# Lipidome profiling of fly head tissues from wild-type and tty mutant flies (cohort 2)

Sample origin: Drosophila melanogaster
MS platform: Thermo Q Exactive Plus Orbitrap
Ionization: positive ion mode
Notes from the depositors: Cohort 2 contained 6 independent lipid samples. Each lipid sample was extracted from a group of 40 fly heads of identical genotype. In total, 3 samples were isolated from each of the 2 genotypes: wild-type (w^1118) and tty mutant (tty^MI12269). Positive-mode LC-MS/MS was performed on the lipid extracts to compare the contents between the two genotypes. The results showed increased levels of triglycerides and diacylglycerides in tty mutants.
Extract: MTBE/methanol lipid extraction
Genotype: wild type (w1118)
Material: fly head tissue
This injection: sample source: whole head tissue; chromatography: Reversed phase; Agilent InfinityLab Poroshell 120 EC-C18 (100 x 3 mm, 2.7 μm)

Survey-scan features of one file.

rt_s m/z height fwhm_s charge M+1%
732 818.550 3.0e5 10 - -
732 810.520 2.4e5 13 - -
732 805.936 2.2e5 8 2 69
732 786.555 2.1e5 13 - -
732 493.248 2.1e5 12 1 30
732 465.206 1.9e5 10 - -
732 341.351 1.7e5 11 - -
732 436.309 1.4e5 11 - -
732 947.501 1.2e5 56 - -
732 318.248 7.7e5 12 - -
732 407.313 1.8e5 18 - -
733 411.245 9.5e5 10 1 21
733 666.576 5.2e5 7 1 38
733 809.517 5.2e5 12 - -
733 817.546 4.7e5 11 - -
733 586.243 2.5e5 9 - -
733 493.349 2.0e5 10 1 49
733 861.538 1.8e5 13 1 43
733 383.246 1.5e5 10 - -
733 865.984 1.4e5 11 - -
733 523.396 1.3e5 10 - -
733 787.925 1.3e5 12 2 87
734 337.104 7.2e5 21 - -
734 488.394 5.6e5 11 1 34
734 699.475 2.1e5 9 - -
734 905.502 1.5e5 12 - -
734 405.185 1.2e5 14 - -
734 345.216 1.8e5 10 - -
734 322.318 1.3e5 12 - -
735 405.228 2.0e5 11 - -
735 815.480 1.6e5 11 1 39
735 829.478 6.6e5 15 - -
735 698.472 4.9e5 10 - -
735 466.321 3.0e5 10 - -
735 366.139 2.1e5 20 - -
735 778.631 2.0e5 7 - -
735 760.502 1.9e5 11 - -
735 787.058 1.6e5 9 2 53
735 449.308 1.6e5 10 - -
735 934.639 1.6e5 8 1 67
735 866.486 1.2e5 7 - -
736 788.542 9.7e5 12 1 52
736 634.443 3.2e5 12 1 40
736 851.460 1.3e5 15 - -
737 735.499 1.7e5 16 - -
738 793.498 5.9e5 12 1 44
738 443.304 2.0e5 17 - -
738 771.516 1.8e5 11 - -
738 523.300 1.6e5 10 - -
738 656.425 1.5e5 10 - -
738 939.594 1.5e5 10 - -
738 828.977 1.3e5 11 - -
738 765.045 1.3e5 11 - -
738 421.328 1.1e6 14 1 28
738 549.487 9.5e5 17 1 44
738 477.354 9.0e5 13 1 35
738 738.527 7.7e5 12 - -
738 416.373 6.0e5 16 1 29
738 743.482 5.5e5 12 1 45
738 472.399 3.7e5 12 1 29
738 850.457 2.5e5 14 - -
738 721.501 2.1e5 12 - -
738 822.467 1.2e5 8 - -
739 410.332 2.0e5 11 - -
739 437.362 1.4e5 11 - -
739 744.432 2.7e5 12 2 114
740 787.520 3.8e5 13 - -
740 734.496 3.5e5 16 - -
740 404.373 2.7e5 11 1 29
740 369.336 1.9e5 11 - -
740 765.464 1.8e5 10 - -
740 924.147 1.2e5 13 - -
740 409.328 7.8e5 10 - -
740 739.530 2.9e5 12 1 34
740 587.550 2.4e5 15 - -
740 704.898 2.4e5 10 - -
740 321.278 2.3e5 10 - -
740 444.404 2.0e5 17 - -
740 355.258 1.4e5 10 - -
741 343.260 2.5e5 9 1 26
741 338.305 2.4e5 9 - -
741 465.354 1.3e5 9 - -
741 715.889 1.6e5 10 2 44
742 835.532 9.9e5 12 1 57
742 486.451 5.9e5 13 1 31
742 879.496 5.1e5 12 1 48
742 854.565 3.1e5 13 - -
742 704.396 3.1e5 12 1 39
742 379.318 2.3e5 11 - -
742 381.333 2.2e5 11 - -
742 544.457 1.9e5 18 - -
742 530.441 1.7e5 16 - -
742 595.411 1.3e5 11 1 34
742 808.929 1.5e5 14 1 37
743 797.938 3.7e5 15 1 44
743 435.323 1.8e5 12 - -
743 715.387 1.6e5 13 - -
743 464.373 5.7e5 19 1 31
743 549.412 2.5e5 16 1 38
743 837.538 1.5e5 12 - -
